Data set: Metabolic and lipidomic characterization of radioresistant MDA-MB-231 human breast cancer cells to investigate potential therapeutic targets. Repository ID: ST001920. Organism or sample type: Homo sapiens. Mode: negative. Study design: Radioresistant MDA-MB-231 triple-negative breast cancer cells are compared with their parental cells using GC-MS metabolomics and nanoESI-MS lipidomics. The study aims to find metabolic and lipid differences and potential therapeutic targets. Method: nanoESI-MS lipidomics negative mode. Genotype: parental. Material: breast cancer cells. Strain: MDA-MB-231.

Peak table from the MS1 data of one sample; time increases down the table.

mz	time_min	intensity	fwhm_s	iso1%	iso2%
596.4	0.63	5.0e3	6	-	-
582.3	0.63	4.1e3	2	-	-
832.0	0.63	3.4e3	13	75	-
588.5	0.63	3.0e3	3	-	-
859.5	0.63	2.7e3	6	-	-
1037.4	0.63	2.2e3	2	-	-
812.4	0.63	2.1e3	3	-	-
538.6	0.63	3.9e3	5	-	-
569.3	0.63	3.8e3	2	47	-
607.2	0.63	3.8e3	5	-	-
614.0	0.63	3.3e3	3	-	-
591.3	0.63	3.0e3	2	-	-
1067.8	0.63	2.8e3	5	-	-
889.6	0.63	2.7e3	4	72	-
634.2	0.63	2.7e3	6	-	-
576.8	0.63	2.7e3	4	-	-
1040.6	0.63	2.5e3	2	-	-
639.3	0.63	2.4e3	6	-	-
1042.6	0.63	2.4e3	4	-	-
610.8	0.64	5.2e3	1	-	-
611.2	0.64	5.2e3	5	-	-
583.5	0.64	4.2e3	5	-	-
540.2	0.64	4.0e3	2	-	-
589.2	0.64	3.0e3	5	-	-
775.6	0.64	2.8e3	3	-	-
832.6	0.64	2.7e3	7	-	-
844.5	0.64	2.6e3	5	-	-
512.2	0.64	2.5e3	3	-	-
804.5	0.64	2.5e3	4	-	-
862.6	0.64	2.4e3	4	-	-
567.3	0.64	4.4e3	3	-	-
593.3	0.64	4.3e3	6	-	-
580.3	0.64	3.4e3	2	-	-
618.1	0.64	3.3e3	3	57	-
557.5	0.64	2.8e3	2	-	-
830.5	0.64	2.7e3	4	-	-
1063.1	0.64	2.3e3	4	-	-
578.2	0.64	5.2e3	3	58	-
758.2	0.64	4.8e3	6	-	-
560.0	0.64	3.8e3	1	-	-
